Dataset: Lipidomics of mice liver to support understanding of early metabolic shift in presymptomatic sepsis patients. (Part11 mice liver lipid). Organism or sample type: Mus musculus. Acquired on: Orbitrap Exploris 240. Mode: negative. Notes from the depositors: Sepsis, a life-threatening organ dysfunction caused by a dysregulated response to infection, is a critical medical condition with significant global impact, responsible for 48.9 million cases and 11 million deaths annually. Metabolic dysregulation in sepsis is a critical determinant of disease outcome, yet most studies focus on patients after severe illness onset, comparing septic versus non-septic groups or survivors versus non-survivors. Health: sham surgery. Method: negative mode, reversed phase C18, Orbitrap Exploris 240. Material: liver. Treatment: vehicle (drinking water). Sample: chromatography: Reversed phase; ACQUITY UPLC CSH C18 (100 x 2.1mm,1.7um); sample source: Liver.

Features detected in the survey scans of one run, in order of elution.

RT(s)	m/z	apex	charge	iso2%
32	219.845	9.3e5	-	-
32	711.220	8.6e5	1	-
32	665.214	6.3e5	1	-
32	221.842	5.8e5	-	-
32	205.840	4.3e5	-	-
32	207.837	4.1e5	-	-
32	827.267	2.2e5	-	-
32	779.207	1.8e5	-	-
32	795.174	1.5e5	-	-
33	549.167	1.4e6	1	-
33	503.162	5.9e5	1	-
33	377.085	5.3e5	-	-
33	617.154	3.0e5	1	-
33	269.933	2.6e5	-	-
33	228.846	2.1e5	-	-
33	230.843	2.1e5	-	-
33	219.950	2.0e5	-	-
33	633.125	1.5e5	-	-
33	242.898	1.5e5	-	-
33	242.852	1.4e5	-	-
34	341.109	2.3e5	-	-
34	455.101	1.4e5	-	-
34	267.073	1.9e5	-	-
35	394.892	2.3e5	-	-
35	248.960	2.1e5	-	-
35	410.866	1.8e5	-	-
35	378.918	1.7e5	-	-
35	264.934	1.7e5	-	-
35	326.905	1.7e5	-	-
36	226.966	2.2e5	1	-
37	282.989	3.8e5	-	-
37	204.974	1.6e5	-	-
38	328.995	4.9e5	1	-
38	456.862	1.6e5	-	-
38	228.960	1.9e5	-	-
39	329.927	2.9e5	1	41
39	224.027	2.3e5	1	-
39	342.992	1.5e5	-	-
39	282.010	6.8e5	1	-
39	283.006	4.6e5	-	-
39	299.934	4.1e5	-	-
39	365.903	2.7e5	1	53
39	375.932	2.2e5	1	52
39	330.992	2.1e5	1	-
39	309.963	2.0e5	-	-
39	291.903	1.9e5	-	-
39	247.963	1.7e5	-	-
39	325.017	1.6e5	-	-
39	355.047	1.6e5	-	-
39	384.000	1.5e5	-	-
39	253.015	1.5e5	-	-
39	225.025	1.5e5	-	-
40	289.906	2.3e5	-	-
41	319.080	3.7e5	-	-
41	490.993	2.8e5	-	-
41	533.312	2.2e5	1	-
42	413.975	4.6e5	1	-
42	453.286	2.6e5	1	-
43	403.946	8.9e5	1	44
43	300.963	6.1e5	-	-
43	302.961	4.0e5	-	-
43	323.969	2.4e5	-	-
44	298.047	3.2e5	-	-
44	420.250	2.6e5	-	-
44	374.245	2.5e5	-	-
44	378.858	1.6e5	-	-
45	288.936	6.5e5	-	-
45	433.964	3.5e5	-	-
45	529.166	3.5e5	-	-
45	397.945	3.1e5	-	-
45	338.984	2.9e5	-	-
45	381.950	2.9e5	-	-
45	502.859	2.9e5	-	-
45	402.946	2.7e5	-	-
45	299.043	2.7e5	-	-
45	351.034	2.6e5	-	-
45	339.056	2.4e5	-	-
45	381.987	2.3e5	-	-
45	380.949	2.2e5	-	-
45	574.038	1.8e5	-	-
45	398.038	1.8e5	-	-
45	638.833	1.7e5	-	-
45	248.900	1.7e5	-	-
45	418.894	1.6e5	-	-
45	576.037	1.6e5	-	-
45	353.013	1.6e5	-	-
45	554.869	1.5e5	-	-
45	353.031	1.5e5	-	-
45	405.011	1.3e6	1	17
45	224.027	1.1e6	1	-
45	225.025	8.7e5	-	-
45	327.034	6.9e5	1	74
45	384.950	5.2e5	-	-
45	240.059	5.1e5	-	-
45	203.087	5.0e5	-	-
45	400.944	4.4e5	-	-
45	241.056	3.7e5	-	-
45	226.007	3.5e5	-	-
45	315.057	3.4e5	-	-
45	398.943	3.3e5	-	-
